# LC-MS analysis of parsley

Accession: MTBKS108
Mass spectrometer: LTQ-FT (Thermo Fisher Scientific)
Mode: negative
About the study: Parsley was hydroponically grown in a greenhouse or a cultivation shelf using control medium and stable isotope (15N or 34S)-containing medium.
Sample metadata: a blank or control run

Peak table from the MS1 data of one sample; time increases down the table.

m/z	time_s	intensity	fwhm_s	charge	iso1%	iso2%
393.223	4782	9.7e2	39	-	-	-
522.101	4782	7.6e2	47	-	-	-
481.459	4782	7.1e2	39	-	-	-
614.164	4785	2.4e3	33	-	-	-
502.501	4785	1.2e3	25	-	-	-
482.427	4785	1.1e3	56	-	-	-
1381.821	4788	2.1e3	56	-	-	-
368.497	4788	1.1e3	36	-	-	-
425.189	4788	9.5e2	42	-	-	-
345.228	4788	8.3e2	36	-	-	-
794.476	4788	7.5e2	70	-	-	-
491.133	4790	8.4e2	31	-	-	-
311.222	4790	6.9e2	50	-	-	-
552.743	4793	2.0e3	28	-	-	-
406.271	4793	1.5e3	33	-	-	-
325.144	4793	8.4e2	72	-	-	-
395.239	4796	1.9e3	114	-	-	-
413.231	4796	8.4e2	73	-	-	-
419.247	4796	7.4e2	73	-	-	-
359.262	4799	1.7e3	25	-	-	-
391.234	4799	9.7e2	39	-	-	-
805.509	4802	7.5e2	70	-	-	-
614.136	4804	2.6e3	42	-	-	-
690.901	4804	2.6e3	28	-	-	-
552.723	4804	2.1e3	31	-	-	-
921.191	4804	1.1e3	25	-	-	-
339.236	4804	1.0e3	67	-	-	-
325.136	4804	8.8e2	31	-	-	-
280.983	4804	7.7e2	50	-	-	-
325.130	4804	6.8e2	42	-	-	-
1105.421	4807	1.8e3	28	-	-	-
393.268	4807	9.5e2	14	-	-	-
578.968	4807	7.9e2	20	-	-	-
331.231	4807	7.3e2	20	-	-	-
327.218	4807	7.2e2	36	-	-	-
622.958	4810	1.6e3	28	-	-	-
368.480	4810	8.2e2	20	-	-	-
690.876	4813	2.4e3	22	-	-	-
552.705	4813	2.1e3	14	-	-	-
518.093	4813	1.3e3	42	-	-	-
345.446	4813	1.2e3	20	-	-	-
375.293	4813	1.1e3	288	-	-	-
502.463	4813	1.1e3	25	-	-	-
330.980	4813	1.1e3	36	-	-	-
496.985	4813	9.8e2	20	-	-	-
516.728	4813	8.1e2	34	-	-	-
394.800	4815	8.6e2	17	-	-	-
409.244	4815	8.2e2	56	-	-	-
425.168	4815	7.0e2	14	-	-	-
1381.762	4818	1.8e3	25	-	-	-
393.223	4818	1.2e3	39	-	-	-
451.073	4818	9.0e2	327	-	-	-
394.806	4818	8.4e2	36	-	-	-
263.205	4818	7.6e2	19	-	-	-
393.268	4818	7.4e2	20	-	-	-
368.486	4821	1.1e3	36	-	-	-
345.452	4824	1.0e3	22	-	-	-
425.213	4824	9.2e2	56	-	-	-
502.493	4827	1.1e3	14	-	-	-
585.328	4829	1.9e3	31	-	-	-
789.618	4829	1.8e3	14	-	-	-
552.741	4829	1.7e3	14	-	-	-
1105.454	4829	1.7e3	17	-	-	-
921.219	4829	1.3e3	22	-	-	-
252.075	4829	9.1e2	117	-	-	-
395.239	4832	1.0e3	50	-	-	-
1106.604	4832	1.0e3	14	-	-	-
436.245	4832	9.1e2	61	-	-	-
521.095	4832	7.4e2	31	-	-	-
614.172	4835	2.2e3	14	-	-	-
353.215	4835	1.0e3	45	-	-	-
411.234	4838	1.6e3	137	-	-	-
368.489	4838	8.7e2	28	-	-	-
359.262	4841	1.5e3	45	-	-	-
394.818	4841	1.0e3	23	-	-	-
960.969	4841	9.4e2	64	-	-	-
789.626	4844	1.8e3	14	-	-	-
330.980	4844	1.2e3	36	-	-	-
620.180	4844	9.6e2	208	-	-	-
478.975	4846	7.1e2	20	-	-	-
219.845	4846	7.0e2	114	-	-	-
552.759	4849	8.7e2	20	-	-	-
394.825	4849	8.0e2	50	-	-	-
519.966	4849	7.4e2	53	-	-	-
614.183	4849	7.1e2	36	-	-	-
422.266	4852	1.7e3	120	-	-	-
271.228	4852	8.6e2	79	-	-	-
424.273	4852	8.5e2	31	-	-	-
445.220	4852	7.4e2	48	-	-	-
496.985	4855	2.3e3	22	-	-	-
789.636	4855	1.8e3	28	-	-	-
921.237	4855	1.2e3	31	-	-	-
325.147	4855	1.0e3	25	-	-	-
750.995	4855	6.9e2	42	-	-	-
163.846	4855	6.9e2	144	-	-	-
564.724	4857	1.1e3	461	-	-	-
454.274	4857	7.4e2	59	-	-	-
330.979	4860	1.0e3	30	-	-	-
394.818	4860	9.6e2	42	-	-	-
358.250	4860	8.2e2	42	-	-	-
640.968	4863	1.3e3	48	-	-	-
787.447	4863	1.1e3	61	-	-	-
297.823	4863	7.2e2	36	-	-	-
449.382	4863	7.0e2	11	-	-	-
1381.809	4866	2.0e3	20	-	-	-
1105.457	4866	1.8e3	22	-	-	-
345.466	4866	1.4e3	64	-	-	-
517.471	4866	7.5e2	20	-	-	-
687.579	4866	7.2e2	17	-	-	-
789.612	4869	2.0e3	36	-	-	-
1105.438	4869	1.8e3	33	-	-	-
502.486	4869	1.6e3	36	-	-	-
345.461	4869	1.5e3	50	-	-	-
325.140	4869	1.2e3	17	-	-	-
482.428	4869	1.2e3	14	-	-	-
394.811	4869	1.1e3	28	-	-	-
425.182	4869	9.9e2	22	-	-	-
419.247	4869	9.9e2	11	-	-	-
552.743	4871	2.4e3	50	-	-	-
789.625	4871	2.0e3	14	-	-	-
502.494	4871	1.5e3	64	-	-	-
368.498	4871	1.3e3	58	-	-	-
339.236	4871	1.2e3	33	-	-	-
425.187	4871	9.9e2	36	-	-	-
325.144	4871	9.5e2	31	-	-	-
542.990	4874	1.1e3	19	-	-	-
299.259	4874	8.3e2	19	-	-	-
518.087	4874	7.8e2	28	-	-	-
842.118	4874	7.0e2	33	-	-	-
422.266	4877	1.4e3	22	-	-	-
559.981	4877	1.0e3	19	-	-	-
552.726	4880	1.4e3	14	-	-	-
1118.881	4880	1.0e3	69	-	-	-
450.790	4880	9.3e2	274	-	-	-
644.960	4880	7.2e2	22	-	-	-
518.093	4882	1.7e3	58	-	-	-
368.502	4882	1.1e3	69	-	-	-
520.091	4882	1.1e3	124	-	-	-
325.152	4882	1.1e3	28	-	-	-
739.510	4882	1.1e3	79	-	-	-
552.752	4885	2.6e3	60	-	-	-
789.640	4885	2.2e3	30	-	-	-
502.502	4885	1.3e3	11	-	-	-
494.123	4885	1.3e3	30	-	-	-
957.135	4885	1.0e3	150	-	-	-
506.106	4885	7.5e2	52	-	-	-
460.626	4885	7.4e2	24	-	-	-
812.407	4885	7.1e2	19	-	-	-
375.257	4888	1.1e3	27	-	-	-
331.231	4888	9.3e2	102	-	-	-
519.966	4888	6.9e2	22	-	-	-
552.767	4891	2.3e3	14	-	-	-
502.516	4891	1.6e3	19	-	-	-
380.970	4891	1.3e3	38	-	-	-
229.181	4891	1.2e3	82	-	-	-
325.158	4891	8.7e2	16	-	-	-
329.233	4891	7.0e2	38	-	-	-
690.967	4893	2.6e3	16	-	-	-
425.213	4893	1.2e3	16	-	-	-
1105.481	4896	2.0e3	32	-	-	-
516.728	4896	1.2e3	160	-	-	-
749.430	4896	8.6e2	439	-	-	-
560.169	4896	7.5e2	27	-	-	-
670.714	4896	6.8e2	32	-	-	-
359.262	4899	1.3e3	49	-	-	-
315.254	4899	1.1e3	21	-	-	-
280.983	4899	7.5e2	16	-	-	-
502.504	4901	1.5e3	13	-	-	-
368.505	4901	1.3e3	11	-	-	-
394.826	4901	1.0e3	19	-	-	-
745.546	4901	1.0e3	227	-	-	-
325.149	4901	9.8e2	46	-	-	-
409.244	4901	8.4e2	24	-	-	-
517.989	4901	7.7e2	16	-	-	-
341.251	4901	7.1e2	24	-	-	-
429.244	4904	1.3e3	57	-	-	-
520.970	4904	1.1e3	180	-	-	-
424.966	4904	8.7e2	32	-	-	-
390.276	4904	7.5e2	52	-	-	-
480.173	4907	1.3e3	617	-	-	-
345.459	4907	1.2e3	13	-	-	-
343.267	4907	8.1e2	77	-	-	-
552.735	4909	2.5e3	33	-	-	-
389.236	4909	1.2e3	54	-	-	-
552.721	4909	1.1e3	24	-	-	-
789.586	4909	7.4e2	16	-	-	-
789.616	4912	2.1e3	75	-	-	-
330.980	4912	1.0e3	57	-	-	-
454.273	4912	1.0e3	49	-	-	-
498.240	4912	8.0e2	16	-	-	-
297.822	4912	7.9e2	21	-	-	-
552.741	4915	2.2e3	80	-	-	-
502.496	4915	1.3e3	22	-	-	-
957.136	4915	8.7e2	77	-	-	-
449.382	4915	7.8e2	68	-	-	-
518.093	4918	1.5e3	33	-	-	-
499.375	4918	9.9e2	19	-	-	-
325.152	4918	9.3e2	30	-	-	-
960.970	4918	9.3e2	68	-	-	-
436.246	4918	8.4e2	41	-	-	-
